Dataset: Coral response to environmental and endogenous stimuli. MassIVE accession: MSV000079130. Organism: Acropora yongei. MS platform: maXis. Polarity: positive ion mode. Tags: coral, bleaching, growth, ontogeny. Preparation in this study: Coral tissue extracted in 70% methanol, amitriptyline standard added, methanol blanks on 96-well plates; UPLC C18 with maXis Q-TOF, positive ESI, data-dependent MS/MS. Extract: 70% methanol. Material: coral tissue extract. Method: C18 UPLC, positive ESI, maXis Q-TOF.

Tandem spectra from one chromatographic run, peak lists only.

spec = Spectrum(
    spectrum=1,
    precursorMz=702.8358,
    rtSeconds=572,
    peak_list=[
    (154.098, 88),
    (158.964, 152),
    (175.038, 97),
    (184.068, 88),
    (190.022, 82),
    (200.951, 82),
    (226.951, 1000),
    (227.954, 77),
    (242.924, 82),
    (249.152, 96),
    (264.083, 102),
    (294.936, 121),
    (319.267, 74),
    (362.932, 165),
    (363.935, 93),
    (377.301, 101),
    (393.254, 107),
    (429.258, 94),
    (445.355, 74),
    (482.281, 85),
    (503.345, 88),
    (632.889, 88),
    (635.425, 101),
    (635.480, 80),
    (637.508, 74),
    (643.468, 83),
    (668.457, 90),
    (701.303, 88)
]
)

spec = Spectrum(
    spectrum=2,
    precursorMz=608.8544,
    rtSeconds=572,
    peak_list=[
    (117.066, 148),
    (125.056, 143),
    (149.063, 128),
    (158.963, 251),
    (184.067, 118),
    (185.081, 126),
    (200.951, 1000),
    (201.966, 135),
    (202.959, 123),
    (235.128, 116),
    (243.941, 158),
    (265.966, 128),
    (277.178, 123),
    (299.164, 116),
    (336.929, 172),
    (345.206, 135),
    (361.281, 126),
    (366.909, 121),
    (465.300, 135),
    (474.884, 130),
    (475.331, 128),
    (497.264, 232),
    (510.429, 133),
    (519.368, 148),
    (605.363, 155),
    (605.407, 155),
    (606.424, 172),
    (606.441, 227)
]
)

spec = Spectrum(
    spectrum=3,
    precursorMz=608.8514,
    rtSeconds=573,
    peak_list=[
    (161.131, 136),
    (184.071, 126),
    (200.950, 1000),
    (201.954, 266),
    (202.955, 123),
    (206.120, 126),
    (226.948, 470),
    (227.955, 174),
    (235.130, 123),
    (249.007, 126),
    (265.136, 123),
    (268.066, 133),
    (268.940, 123),
    (285.035, 148),
    (306.213, 123),
    (336.931, 295),
    (404.905, 123),
    (407.079, 157),
    (470.266, 157),
    (471.320, 131),
    (476.362, 155),
    (487.358, 145),
    (500.374, 140),
    (521.384, 123),
    (535.415, 162),
    (541.395, 136),
    (606.482, 165),
    (607.306, 136)
]
)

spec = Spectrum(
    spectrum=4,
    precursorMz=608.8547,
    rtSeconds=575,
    peak_list=[
    (126.059, 95),
    (142.938, 109),
    (153.128, 83),
    (158.963, 88),
    (167.060, 104),
    (184.069, 138),
    (193.082, 90),
    (200.951, 1000),
    (201.956, 109),
    (211.070, 90),
    (249.211, 107),
    (265.093, 81),
    (270.974, 86),
    (284.999, 85),
    (323.022, 86),
    (336.923, 102),
    (338.095, 83),
    (382.339, 90),
    (408.317, 98),
    (419.337, 86),
    (493.308, 117),
    (510.302, 90),
    (520.355, 88),
    (522.876, 97),
    (534.375, 83),
    (547.399, 83),
    (589.354, 85),
    (592.237, 112)
]
)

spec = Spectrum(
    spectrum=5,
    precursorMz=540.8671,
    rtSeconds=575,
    peak_list=[
    (116.052, 153),
    (130.991, 136),
    (132.987, 166),
    (134.070, 244),
    (158.966, 149),
    (167.081, 203),
    (200.952, 1000),
    (201.962, 193),
    (217.115, 173),
    (226.951, 149),
    (252.882, 142),
    (275.193, 200),
    (280.888, 156),
    (292.139, 132),
    (294.873, 153),
    (315.908, 156),
    (399.263, 136),
    (405.346, 139),
    (407.151, 156),
    (429.261, 183),
    (481.385, 163),
    (493.215, 149),
    (504.327, 190),
    (533.736, 142),
    (538.339, 166),
    (538.376, 146),
    (539.355, 159),
    (540.863, 142)
]
)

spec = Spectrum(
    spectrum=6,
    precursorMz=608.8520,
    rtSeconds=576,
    peak_list=[
    (129.986, 145),
    (150.129, 154),
    (200.952, 666),
    (209.135, 250),
    (226.951, 301),
    (242.921, 151),
    (260.201, 157),
    (294.013, 142),
    (336.928, 1000),
    (337.920, 139),
    (338.949, 178),
    (362.925, 130),
    (404.913, 365),
    (407.144, 205),
    (457.346, 187),
    (465.211, 135),
    (472.472, 126),
    (472.887, 259),
    (481.333, 151),
    (498.921, 135),
    (507.847, 139),
    (515.455, 163),
    (538.294, 133),
    (541.378, 163),
    (543.367, 211),
    (591.503, 157),
    (606.269, 133),
    (606.372, 135)
]
)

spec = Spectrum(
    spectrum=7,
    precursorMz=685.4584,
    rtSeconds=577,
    peak_list=[
    (149.087, 443),
    (158.963, 481),
    (189.054, 509),
    (200.949, 500),
    (226.950, 415),
    (228.949, 670),
    (249.161, 443),
    (264.092, 632),
    (265.183, 528),
    (277.098, 642),
    (280.894, 726),
    (359.290, 462),
    (403.137, 500),
    (412.853, 462),
    (429.335, 642),
    (433.253, 453),
    (446.266, 519),
    (489.337, 434),
    (589.430, 972),
    (589.471, 566),
    (599.382, 481),
    (609.422, 434),
    (609.491, 481),
    (614.350, 481),
    (627.466, 500),
    (682.394, 528),
    (683.437, 1000),
    (683.570, 472)
]
)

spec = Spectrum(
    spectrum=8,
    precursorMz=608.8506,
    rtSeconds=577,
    peak_list=[
    (90.973, 123),
    (136.091, 146),
    (158.964, 149),
    (194.081, 141),
    (200.951, 1000),
    (207.144, 181),
    (226.945, 280),
    (265.962, 156),
    (268.849, 136),
    (273.028, 149),
    (278.146, 123),
    (291.139, 144),
    (333.274, 126),
    (336.927, 169),
    (355.152, 139),
    (355.187, 169),
    (374.892, 126),
    (375.941, 144),
    (379.204, 171),
    (403.337, 123),
    (465.290, 149),
    (492.287, 146),
    (543.347, 123),
    (548.405, 118),
    (562.504, 121),
    (565.562, 118),
    (606.426, 219),
    (607.346, 126)
]
)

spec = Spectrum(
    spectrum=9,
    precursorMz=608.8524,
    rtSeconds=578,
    peak_list=[
    (129.988, 107),
    (158.968, 136),
    (167.065, 131),
    (169.046, 145),
    (174.947, 116),
    (184.082, 100),
    (193.078, 105),
    (197.976, 109),
    (200.950, 1000),
    (216.098, 116),
    (226.952, 356),
    (261.054, 105),
    (264.888, 98),
    (334.281, 102),
    (336.924, 160),
    (339.141, 111),
    (355.230, 109),
    (414.281, 98),
    (418.932, 114),
    (462.315, 136),
    (477.335, 98),
    (482.370, 140),
    (562.366, 129),
    (574.437, 116),
    (574.477, 102),
    (575.482, 98),
    (605.365, 118),
    (605.427, 111)
]
)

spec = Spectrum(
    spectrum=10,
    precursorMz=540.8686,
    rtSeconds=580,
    peak_list=[
    (109.098, 184),
    (129.986, 197),
    (158.976, 188),
    (197.980, 150),
    (200.952, 1000),
    (201.954, 172),
    (215.109, 184),
    (216.919, 200),
    (226.953, 269),
    (227.216, 197),
    (229.016, 156),
    (242.925, 128),
    (259.091, 119),
    (268.944, 172),
    (270.968, 116),
    (271.975, 137),
    (274.923, 128),
    (323.005, 197),
    (327.225, 150),
    (333.279, 188),
    (351.174, 172),
    (354.902, 119),
    (378.915, 150),
    (426.348, 125),
    (478.417, 144),
    (499.304, 141),
    (519.507, 144),
    (521.591, 131)
]
)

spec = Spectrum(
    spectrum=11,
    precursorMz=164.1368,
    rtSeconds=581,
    peak_list=[
    (93.071, 244),
    (105.072, 114),
    (106.061, 111),
    (107.076, 195),
    (120.088, 174),
    (121.086, 339),
    (134.097, 863),
    (134.910, 125),
    (134.987, 51),
    (135.105, 1000),
    (136.108, 114),
    (137.111, 102),
    (147.090, 84),
    (148.113, 281),
    (149.120, 429)
]
)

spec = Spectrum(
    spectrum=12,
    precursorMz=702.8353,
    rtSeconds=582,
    peak_list=[
    (132.985, 74),
    (146.980, 82),
    (158.964, 107),
    (216.924, 83),
    (226.952, 1000),
    (226.987, 77),
    (227.957, 76),
    (228.953, 89),
    (294.941, 149),
    (296.222, 91),
    (296.863, 69),
    (337.171, 82),
    (362.931, 184),
    (363.932, 70),
    (391.311, 79),
    (419.354, 70),
    (420.880, 115),
    (423.132, 67),
    (437.324, 69),
    (496.444, 73),
    (498.895, 74),
    (562.431, 77),
    (565.456, 77),
    (585.463, 74),
    (605.442, 72),
    (632.464, 105),
    (641.495, 79),
    (700.629, 79)
]
)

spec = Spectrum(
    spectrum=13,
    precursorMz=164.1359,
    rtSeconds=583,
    peak_list=[
    (86.121, 105),
    (104.052, 76),
    (107.073, 211),
    (115.051, 70),
    (118.062, 89),
    (119.064, 141),
    (120.082, 412),
    (121.081, 79),
    (122.078, 104),
    (122.094, 176),
    (123.080, 104),
    (130.902, 100),
    (132.082, 89),
    (134.095, 756),
    (135.103, 1000),
    (136.108, 168),
    (139.070, 37),
    (146.096, 349),
    (147.101, 94),
    (148.111, 292),
    (149.122, 333),
    (149.975, 30),
    (162.125, 118)
]
)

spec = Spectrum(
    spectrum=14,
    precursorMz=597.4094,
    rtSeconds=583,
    peak_list=[
    (101.063, 178),
    (109.102, 206),
    (129.988, 174),
    (146.981, 182),
    (154.063, 237),
    (158.960, 376),
    (177.050, 289),
    (200.959, 225),
    (217.092, 221),
    (226.954, 1000),
    (260.933, 170),
    (282.946, 213),
    (315.179, 217),
    (324.214, 233),
    (348.902, 154),
    (353.111, 202),
    (378.922, 170),
    (403.317, 198),
    (420.238, 174),
    (453.310, 166),
    (485.366, 170),
    (509.349, 154),
    (524.279, 154),
    (539.549, 154),
    (539.711, 154),
    (553.423, 221),
    (554.373, 217),
    (569.384, 206)
]
)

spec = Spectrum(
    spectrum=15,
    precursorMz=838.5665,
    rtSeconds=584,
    peak_list=[
    (139.037, 183),
    (158.964, 139),
    (184.077, 164),
    (185.048, 139),
    (201.032, 225),
    (202.041, 161),
    (208.077, 149),
    (226.950, 963),
    (244.953, 147),
    (362.926, 638),
    (376.313, 213),
    (395.174, 142),
    (397.269, 137),
    (430.912, 1000),
    (431.904, 147),
    (437.260, 152),
    (465.241, 137),
    (466.521, 176),
    (466.536, 149),
    (467.538, 201),
    (495.317, 179),
    (498.902, 205),
    (500.383, 161),
    (566.886, 303),
    (633.378, 142),
    (638.408, 377),
    (639.420, 303),
    (657.515, 169)
]
)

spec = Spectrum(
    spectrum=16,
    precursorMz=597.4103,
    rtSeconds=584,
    peak_list=[
    (104.107, 333),
    (116.976, 326),
    (158.967, 430),
    (165.078, 326),
    (190.925, 311),
    (200.953, 1000),
    (209.036, 452),
    (216.939, 415),
    (218.928, 459),
    (226.949, 422),
    (227.953, 400),
    (238.942, 407),
    (246.164, 326),
    (265.965, 304),
    (268.940, 326),
    (279.981, 348),
    (309.240, 430),
    (357.271, 356),
    (369.226, 311),
    (392.204, 385),
    (395.110, 304),
    (420.352, 341),
    (422.931, 311),
    (443.261, 400),
    (473.297, 348),
    (592.387, 370),
    (595.380, 674),
    (595.438, 304)
]
)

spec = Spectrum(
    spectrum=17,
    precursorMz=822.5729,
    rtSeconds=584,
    peak_list=[
    (98.031, 265),
    (158.966, 305),
    (184.072, 295),
    (226.952, 1000),
    (231.150, 300),
    (241.075, 260),
    (243.122, 255),
    (279.206, 255),
    (294.917, 330),
    (363.933, 260),
    (369.345, 250),
    (391.302, 265),
    (411.040, 275),
    (423.242, 340),
    (435.344, 285),
    (457.281, 300),
    (461.196, 250),
    (465.227, 290),
    (466.537, 285),
    (485.844, 270),
    (555.409, 300),
    (559.375, 260),
    (595.336, 255),
    (622.497, 315),
    (746.342, 280),
    (753.355, 330),
    (763.503, 270),
    (805.537, 290)
]
)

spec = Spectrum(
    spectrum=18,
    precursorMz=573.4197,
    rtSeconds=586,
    peak_list=[
    (130.993, 336),
    (133.065, 320),
    (137.089, 298),
    (151.074, 412),
    (155.068, 382),
    (158.961, 397),
    (174.951, 473),
    (226.952, 1000),
    (259.132, 366),
    (289.143, 427),
    (303.042, 290),
    (310.919, 359),
    (320.872, 359),
    (354.339, 328),
    (372.161, 305),
    (419.154, 427),
    (437.265, 336),
    (440.341, 397),
    (441.308, 336),
    (487.378, 351),
    (504.309, 336),
    (516.299, 389),
    (543.380, 320),
    (552.459, 481),
    (553.428, 343),
    (570.363, 366),
    (570.424, 435),
    (571.432, 664)
]
)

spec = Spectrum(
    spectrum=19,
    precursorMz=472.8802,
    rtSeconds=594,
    peak_list=[
    (129.988, 182),
    (132.962, 132),
    (158.959, 219),
    (200.953, 1000),
    (202.950, 83),
    (226.951, 224),
    (231.195, 87),
    (242.946, 104),
    (265.959, 125),
    (279.056, 80),
    (288.247, 97),
    (307.256, 99),
    (334.966, 83),
    (336.932, 80),
    (337.228, 87),
    (337.927, 87),
    (356.237, 139),
    (399.001, 137),
    (404.914, 116),
    (414.335, 210),
    (441.249, 146),
    (470.315, 113),
    (470.474, 47),
    (470.548, 68),
    (471.341, 109)
]
)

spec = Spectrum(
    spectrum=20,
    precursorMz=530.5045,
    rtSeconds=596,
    peak_list=[
    (189.055, 202),
    (197.079, 256),
    (200.951, 252),
    (209.086, 277),
    (211.105, 164),
    (226.948, 1000),
    (240.996, 126),
    (242.921, 151),
    (280.999, 252),
    (286.028, 155),
    (353.849, 252),
    (361.259, 185),
    (379.923, 189),
    (393.305, 206),
    (394.882, 113),
    (397.234, 202),
    (411.303, 134),
    (420.884, 151),
    (430.380, 118),
    (461.350, 336),
    (462.360, 168),
    (463.337, 189),
    (463.374, 277),
    (470.825, 155),
    (472.234, 160),
    (473.311, 151),
    (482.316, 202),
    (494.760, 214)
]
)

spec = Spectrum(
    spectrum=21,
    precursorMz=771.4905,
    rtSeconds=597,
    peak_list=[
    (194.038, 74),
    (200.955, 59),
    (216.917, 64),
    (226.951, 1000),
    (227.270, 56),
    (227.952, 62),
    (294.935, 145),
    (303.175, 60),
    (336.944, 58),
    (353.158, 62),
    (362.926, 476),
    (430.916, 333),
    (431.356, 56),
    (433.098, 59),
    (442.421, 75),
    (476.239, 78),
    (497.350, 62),
    (498.899, 67),
    (560.418, 58),
    (589.313, 75),
    (598.845, 65),
    (620.445, 107),
    (672.478, 56),
    (677.856, 69),
    (710.977, 59),
    (741.975, 64),
    (768.786, 58),
    (769.565, 72)
]
)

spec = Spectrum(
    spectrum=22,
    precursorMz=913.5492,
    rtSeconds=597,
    peak_list=[
    (123.043, 214),
    (158.963, 260),
    (226.951, 823),
    (242.931, 162),
    (265.986, 183),
    (269.960, 165),
    (295.931, 165),
    (336.930, 410),
    (362.931, 223),
    (404.924, 174),
    (430.923, 367),
    (466.388, 162),
    (493.562, 266),
    (540.884, 147),
    (556.857, 183),
    (571.292, 150),
    (624.860, 156),
    (651.373, 150),
    (711.481, 174),
    (827.469, 168),
    (830.884, 156),
    (841.623, 156),
    (844.281, 153),
    (845.596, 1000),
    (846.596, 639),
    (847.591, 147),
    (911.493, 177),
    (911.550, 171)
]
)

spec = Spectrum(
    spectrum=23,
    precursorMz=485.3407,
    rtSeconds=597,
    peak_list=[
    (104.107, 341),
    (116.053, 546),
    (158.967, 932),
    (177.048, 386),
    (187.068, 534),
    (200.965, 1000),
    (216.923, 454),
    (219.059, 625),
    (226.959, 636),
    (251.129, 364),
    (259.085, 273),
    (302.860, 500),
    (316.847, 398),
    (343.110, 489),
    (357.126, 307),
    (380.203, 432),
    (415.297, 443),
    (442.311, 739),
    (445.377, 216),
    (454.750, 432),
    (455.341, 443),
    (458.663, 193),
    (467.338, 546),
    (470.394, 636),
    (480.557, 330),
    (482.566, 920),
    (483.209, 579),
    (483.348, 477)
]
)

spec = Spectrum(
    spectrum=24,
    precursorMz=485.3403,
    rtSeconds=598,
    peak_list=[
    (129.986, 518),
    (158.973, 296),
    (200.947, 444),
    (202.066, 417),
    (213.014, 389),
    (226.950, 555),
    (236.925, 370),
    (237.151, 602),
    (277.184, 370),
    (294.944, 426),
    (309.201, 361),
    (338.998, 343),
    (349.180, 389),
    (373.294, 417),
    (441.289, 509),
    (442.309, 750),
    (451.227, 389),
    (455.180, 472),
    (455.350, 1000),
    (456.030, 463),
    (456.349, 435),
    (466.239, 389),
    (468.343, 315),
    (482.548, 426),
    (483.322, 481),
    (483.398, 481),
    (483.534, 380),
    (483.566, 546)
]
)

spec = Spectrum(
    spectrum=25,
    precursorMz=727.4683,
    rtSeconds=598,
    peak_list=[
    (129.986, 458),
    (163.076, 366),
    (184.074, 514),
    (226.951, 1000),
    (265.963, 331),
    (266.104, 394),
    (287.092, 345),
    (302.231, 373),
    (320.863, 366),
    (336.934, 359),
    (337.224, 373),
    (363.921, 387),
    (381.059, 345),
    (384.879, 345),
    (388.861, 437),
    (388.966, 352),
    (404.905, 338),
    (456.931, 366),
    (461.302, 409),
    (501.291, 747),
    (539.507, 359),
    (540.885, 592),
    (591.464, 338),
    (597.405, 345),
    (625.752, 345),
    (657.019, 373),
    (694.455, 500),
    (724.585, 345)
]
)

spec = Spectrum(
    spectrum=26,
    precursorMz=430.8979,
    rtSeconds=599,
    peak_list=[
    (90.979, 137),
    (158.964, 1000),
    (164.136, 117),
    (166.072, 45),
    (197.980, 98),
    (226.952, 172),
    (227.038, 108),
    (227.098, 37),
    (227.122, 37),
    (227.963, 112),
    (229.082, 110),
    (285.140, 70),
    (311.295, 61),
    (331.200, 115),
    (365.002, 102),
    (365.325, 129),
    (375.224, 100),
    (415.227, 86),
    (429.319, 147)
]
)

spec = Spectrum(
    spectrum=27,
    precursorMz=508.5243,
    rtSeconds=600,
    peak_list=[
    (109.106, 754),
    (110.102, 522),
    (142.938, 797),
    (158.967, 870),
    (200.952, 565),
    (220.134, 522),
    (242.927, 783),
    (243.933, 768),
    (256.267, 855),
    (262.259, 855),
    (268.846, 522),
    (277.927, 855),
    (284.292, 927),
    (310.933, 609),
    (320.912, 652),
    (331.185, 580),
    (371.095, 565),
    (371.279, 768),
    (398.242, 667),
    (409.247, 898),
    (412.066, 783),
    (438.235, 536),
    (453.781, 609),
    (469.370, 565),
    (487.320, 565),
    (506.318, 681),
    (506.421, 667),
    (506.551, 1000)
]
)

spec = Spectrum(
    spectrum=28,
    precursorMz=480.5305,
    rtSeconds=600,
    peak_list=[
    (127.037, 894),
    (173.110, 649),
    (228.257, 649),
    (242.276, 859),
    (250.256, 491),
    (253.141, 631),
    (311.210, 842),
    (344.123, 333),
    (344.223, 351),
    (347.009, 789),
    (374.288, 789),
    (400.812, 403),
    (411.214, 561),
    (437.352, 561),
    (453.336, 351),
    (457.222, 544),
    (463.293, 526),
    (475.500, 544),
    (477.755, 351),
    (478.329, 526),
    (478.519, 1000)
]
)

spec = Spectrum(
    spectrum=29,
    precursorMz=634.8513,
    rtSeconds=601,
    peak_list=[
    (90.977, 47),
    (158.965, 137),
    (166.097, 55),
    (174.133, 36),
    (200.948, 36),
    (221.113, 38),
    (226.843, 43),
    (226.951, 1000),
    (227.953, 47),
    (243.943, 44),
    (263.156, 36),
    (265.959, 46),
    (275.098, 44),
    (287.271, 38),
    (294.942, 63),
    (307.196, 42),
    (362.921, 65),
    (379.112, 40),
    (391.322, 36),
    (426.290, 36),
    (430.918, 107),
    (495.397, 37),
    (497.352, 36),
    (567.392, 38),
    (568.881, 37),
    (569.424, 41),
    (614.469, 40),
    (631.488, 38)
]
)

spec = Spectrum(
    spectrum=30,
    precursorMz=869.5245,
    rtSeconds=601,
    peak_list=[
    (189.052, 182),
    (226.948, 711),
    (245.053, 163),
    (265.965, 166),
    (268.966, 157),
    (289.014, 166),
    (294.938, 160),
    (327.898, 172),
    (361.232, 169),
    (362.915, 225),
    (430.912, 185),
    (434.303, 182),
    (443.345, 188),
    (484.381, 160),
    (485.371, 169),
    (491.229, 169),
    (561.166, 157),
    (566.882, 163),
    (597.446, 166),
    (680.535, 197),
    (702.861, 185),
    (761.830, 243),
    (772.873, 172),
    (797.538, 160),
    (801.568, 1000),
    (802.570, 428),
    (845.169, 191),
    (867.626, 169)
]
)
